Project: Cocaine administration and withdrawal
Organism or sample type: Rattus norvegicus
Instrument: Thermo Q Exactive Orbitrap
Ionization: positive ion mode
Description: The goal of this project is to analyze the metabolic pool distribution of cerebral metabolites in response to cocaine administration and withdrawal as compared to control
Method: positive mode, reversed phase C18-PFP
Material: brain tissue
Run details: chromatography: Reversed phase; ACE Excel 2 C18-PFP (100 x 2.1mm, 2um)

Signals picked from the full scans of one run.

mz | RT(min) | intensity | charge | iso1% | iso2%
811.1 | 2.91 | 4.0e5 | - | - | -
818.6 | 2.92 | 2.5e6 | - | - | -
655.0 | 2.92 | 2.0e6 | - | - | -
546.1 | 2.92 | 3.9e5 | - | - | -
675.9 | 2.92 | 3.4e5 | 1 | 23 | 12
675.4 | 2.92 | 2.1e5 | - | - | -
567.2 | 2.92 | 1.4e5 | - | - | -
817.9 | 2.93 | 6.8e5 | - | - | -
642.0 | 2.93 | 2.6e5 | 1 | 41 | -
855.3 | 2.93 | 2.1e5 | - | - | -
900.4 | 2.93 | 1.6e5 | 1 | 33 | -
375.2 | 2.93 | 1.3e5 | 1 | 36 | -
244.0 | 2.94 | 1.1e7 | 1 | 13 | -
246.1 | 2.94 | 1.0e7 | 1 | 10 | 1
488.5 | 2.94 | 3.9e5 | 1 | 18 | -
486.6 | 2.94 | 1.7e5 | - | - | -
855.6 | 2.94 | 1.6e5 | 1 | 21 | -
490.6 | 2.94 | 1.5e5 | 1 | 27 | -
513.8 | 2.94 | 1.4e5 | - | - | -
877.8 | 2.94 | 1.8e6 | 1 | 6 | -
749.5 | 2.94 | 2.0e5 | 1 | 31 | -
877.6 | 2.95 | 2.2e6 | - | - | -
585.5 | 2.95 | 4.7e5 | - | - | -
197.1 | 2.95 | 2.8e5 | - | - | -
740.4 | 2.95 | 1.9e5 | - | - | -
648.9 | 2.95 | 1.5e5 | - | - | -
440.9 | 2.95 | 1.4e5 | - | - | -
702.4 | 2.96 | 2.3e6 | - | - | -
196.0 | 2.96 | 3.2e5 | - | - | -
734.6 | 2.96 | 1.9e5 | - | - | -
798.9 | 2.96 | 1.0e6 | - | - | -
432.2 | 2.96 | 4.5e5 | 1 | 25 | 6
877.1 | 2.96 | 4.0e5 | - | - | -
479.8 | 2.96 | 3.7e5 | 1 | 8 | 4
648.0 | 2.96 | 1.5e5 | - | - | -
599.6 | 2.97 | 2.3e6 | - | - | -
591.7 | 2.97 | 1.9e5 | - | - | -
682.4 | 2.98 | 2.6e5 | - | - | -
850.8 | 2.98 | 2.2e5 | 1 | 36 | -
511.0 | 2.98 | 1.9e5 | 1 | 15 | 8
638.6 | 2.98 | 6.0e5 | - | - | -
599.1 | 2.98 | 4.8e5 | - | - | -
723.8 | 2.98 | 1.3e5 | 1 | 64 | 25
546.6 | 2.99 | 3.0e5 | - | - | -
708.7 | 2.99 | 2.8e5 | 1 | 52 | 9
910.3 | 2.99 | 2.5e5 | 1 | 25 | -
909.6 | 2.99 | 1.9e5 | - | - | -
683.0 | 3.00 | 8.9e5 | - | - | -
909.9 | 3.00 | 3.1e5 | - | - | -
531.9 | 3.00 | 1.7e5 | - | - | -
600.7 | 3.00 | 1.5e5 | 1 | 48 | -
758.4 | 3.00 | 1.4e5 | - | - | -
596.1 | 3.01 | 2.5e6 | - | - | -
794.3 | 3.01 | 1.2e6 | - | - | -
477.0 | 3.01 | 4.1e5 | 1 | 7 | -
729.0 | 3.01 | 2.4e5 | - | - | -
590.3 | 3.01 | 1.7e5 | - | - | -
595.4 | 3.02 | 2.6e5 | - | - | -
786.5 | 3.02 | 2.3e5 | - | - | -
214.1 | 3.02 | 2.3e5 | 1 | 20 | -
744.0 | 3.03 | 4.5e5 | - | - | -
558.1 | 3.03 | 3.6e5 | 1 | 30 | -
905.1 | 3.03 | 2.0e5 | 1 | 64 | -
679.4 | 3.04 | 9.8e5 | 1 | 9 | -
754.4 | 3.04 | 9.4e5 | - | - | -
543.6 | 3.04 | 4.1e5 | 1 | 10 | -
905.4 | 3.04 | 4.0e5 | - | - | -
743.7 | 3.04 | 3.4e5 | - | - | -
237.2 | 3.04 | 1.7e5 | 1 | 13 | -
603.7 | 3.04 | 4.5e5 | - | - | -
767.5 | 3.05 | 6.0e5 | 1 | 14 | 9
959.0 | 3.05 | 3.1e5 | - | - | -
95.8 | 3.05 | 2.9e5 | - | - | -
639.8 | 3.06 | 3.1e5 | 1 | 20 | 30
765.3 | 3.06 | 2.0e5 | - | - | -
617.3 | 3.06 | 2.0e5 | - | - | -
641.4 | 3.06 | 1.8e5 | - | - | -
771.0 | 3.07 | 1.7e6 | - | - | -
616.9 | 3.07 | 3.1e5 | - | - | -
766.9 | 3.07 | 1.9e5 | - | - | -
736.4 | 3.07 | 4.5e5 | 1 | 15 | -
589.2 | 3.07 | 2.2e5 | - | - | -
770.3 | 3.07 | 1.7e5 | - | - | -
736.1 | 3.08 | 3.8e5 | 1 | 18 | -
476.3 | 3.09 | 4.0e5 | 1 | 26 | 7
118.2 | 3.09 | 2.1e5 | - | - | -
736.8 | 3.09 | 2.1e5 | - | - | -
609.5 | 3.10 | 9.5e5 | - | - | -
753.2 | 3.10 | 1.6e5 | - | - | -
761.6 | 3.11 | 2.2e6 | - | - | -
813.6 | 3.11 | 1.1e6 | - | - | -
760.8 | 3.11 | 2.9e5 | - | - | -
651.0 | 3.11 | 2.8e5 | 1 | 15 | -
753.7 | 3.11 | 2.2e5 | - | - | -
732.7 | 3.11 | 3.8e5 | - | - | -
651.1 | 3.11 | 2.2e5 | 1 | 19 | -
586.3 | 3.11 | 1.5e5 | - | - | -
976.2 | 3.12 | 1.3e5 | - | - | -
684.5 | 3.13 | 5.0e5 | - | - | -
855.3 | 3.13 | 4.9e5 | 1 | 8 | -
160.1 | 3.13 | 4.6e5 | 1 | 19 | -
376.1 | 3.13 | 2.6e5 | 1 | 23 | -
757.2 | 3.13 | 2.1e5 | - | - | -
662.3 | 3.13 | 1.9e5 | - | - | -
570.5 | 3.13 | 1.3e5 | - | - | -
234.1 | 3.14 | 3.0e6 | 1 | 13 | 2
758.0 | 3.14 | 1.7e6 | - | - | -
606.6 | 3.14 | 7.8e5 | - | - | -
139.2 | 3.14 | 6.4e5 | 1 | 9 | -
811.1 | 3.14 | 6.0e5 | - | - | -
662.8 | 3.14 | 4.6e5 | 1 | 10 | 7
649.3 | 3.14 | 2.7e5 | - | - | -
267.1 | 3.14 | 2.6e5 | 1 | 18 | 13
824.1 | 3.14 | 2.0e5 | 1 | 31 | -
239.1 | 3.14 | 2.0e5 | 1 | 14 | -
726.9 | 3.14 | 1.7e5 | 1 | 44 | -
170.9 | 3.14 | 1.3e5 | - | - | -
217.1 | 3.15 | 1.8e6 | 1 | 13 | 2
449.6 | 3.15 | 2.5e5 | - | - | -
752.1 | 3.15 | 2.1e5 | - | - | -
716.2 | 3.15 | 2.9e5 | 1 | 16 | 12
719.8 | 3.16 | 1.6e5 | - | - | -
720.1 | 3.17 | 3.5e5 | 1 | 17 | -
894.8 | 3.17 | 1.7e5 | 1 | 42 | 14
959.5 | 3.18 | 2.0e5 | 1 | 46 | -
520.3 | 3.20 | 3.3e5 | 1 | 22 | -
902.0 | 3.20 | 3.7e5 | 1 | 34 | -
721.9 | 3.21 | 5.0e5 | - | - | -
601.8 | 3.21 | 1.7e5 | 1 | 31 | -
763.1 | 3.22 | 3.3e5 | - | - | -
763.5 | 3.22 | 1.4e5 | - | - | -
898.6 | 3.24 | 5.4e5 | - | - | -
719.1 | 3.24 | 5.3e5 | - | - | -
599.3 | 3.24 | 1.6e5 | - | - | -
95.6 | 3.25 | 2.4e5 | - | - | -
994.3 | 3.25 | 1.9e5 | 1 | 30 | 21
791.0 | 3.25 | 1.7e5 | - | - | -
791.3 | 3.26 | 2.2e5 | - | - | -
994.5 | 3.26 | 2.1e5 | 1 | 27 | -
96.0 | 3.27 | 5.0e5 | - | - | -
741.1 | 3.29 | 2.3e5 | - | - | -
741.6 | 3.29 | 2.1e5 | 1 | 26 | -
798.2 | 3.30 | 4.3e5 | 1 | 40 | 6
638.9 | 3.30 | 2.7e5 | - | - | -
564.3 | 3.30 | 2.6e5 | 1 | 28 | 8
753.1 | 3.32 | 1.8e5 | - | - | -
794.4 | 3.33 | 2.9e5 | - | - | -
795.0 | 3.34 | 3.4e5 | 1 | 9 | -
636.1 | 3.34 | 3.0e5 | - | - | -
151.2 | 3.35 | 2.0e6 | 1 | 18 | 3
150.3 | 3.35 | 2.3e5 | - | - | -
837.5 | 3.38 | 1.4e5 | 1 | 47 | -
608.4 | 3.39 | 2.2e5 | 1 | 37 | 12
313.3 | 3.39 | 1.6e5 | - | - | -
470.0 | 3.44 | 5.2e5 | 1 | 24 | 5
453.4 | 3.44 | 3.2e5 | 1 | 32 | 5
475.4 | 3.44 | 1.8e5 | 1 | 32 | -
130.2 | 3.46 | 1.5e5 | - | - | -
335.3 | 3.47 | 2.3e5 | - | - | -
652.3 | 3.47 | 1.9e5 | 1 | 29 | 10
850.0 | 3.48 | 2.9e5 | - | - | -
166.2 | 3.48 | 1.5e5 | - | - | -
737.8 | 3.49 | 1.5e5 | 1 | 11 | 7
199.0 | 3.49 | 2.6e6 | 1 | 14 | -
182.2 | 3.49 | 2.5e6 | 1 | 14 | -
204.2 | 3.49 | 2.6e5 | - | - | -
383.9 | 3.49 | 1.7e5 | 1 | 31 | 15
595.9 | 3.49 | 1.6e5 | - | - | -
597.9 | 3.49 | 1.4e5 | 1 | 52 | -
181.2 | 3.50 | 9.1e6 | - | - | -
198.0 | 3.50 | 8.1e6 | - | - | -
180.3 | 3.50 | 1.4e6 | - | - | -
360.7 | 3.50 | 1.2e6 | 1 | 38 | 10
377.5 | 3.50 | 8.2e5 | 1 | 33 | 12
203.2 | 3.50 | 7.0e5 | - | - | -
382.9 | 3.50 | 3.3e5 | - | - | -
594.9 | 3.50 | 2.3e5 | - | - | -
596.9 | 3.50 | 2.2e5 | - | - | -
594.0 | 3.50 | 1.7e5 | - | - | -
737.4 | 3.50 | 1.7e5 | 1 | 43 | -
197.2 | 3.51 | 1.2e6 | - | - | -
135.2 | 3.51 | 3.9e5 | - | - | -
357.2 | 3.55 | 2.4e5 | - | - | -
389.3 | 3.55 | 1.7e5 | - | - | -
379.4 | 3.61 | 3.1e5 | - | - | -
813.1 | 3.62 | 1.4e5 | - | - | -
920.6 | 3.62 | 1.4e5 | 1 | 71 | -
401.4 | 3.68 | 4.0e5 | - | - | -
96.0 | 3.68 | 3.6e5 | - | - | -
280.2 | 3.69 | 3.0e5 | 1 | 16 | -
186.1 | 3.69 | 2.3e5 | - | - | -
901.7 | 3.70 | 1.4e5 | - | - | -
150.2 | 3.73 | 6.6e6 | - | - | -
151.2 | 3.73 | 1.5e6 | 1 | 13 | -
299.0 | 3.73 | 9.7e5 | - | - | -
167.0 | 3.73 | 6.2e5 | - | - | -
300.0 | 3.73 | 4.2e5 | 1 | 26 | -
423.3 | 3.73 | 2.4e5 | 1 | 12 | -
168.1 | 3.73 | 2.3e5 | - | - | -
172.1 | 3.73 | 2.2e5 | - | - | -
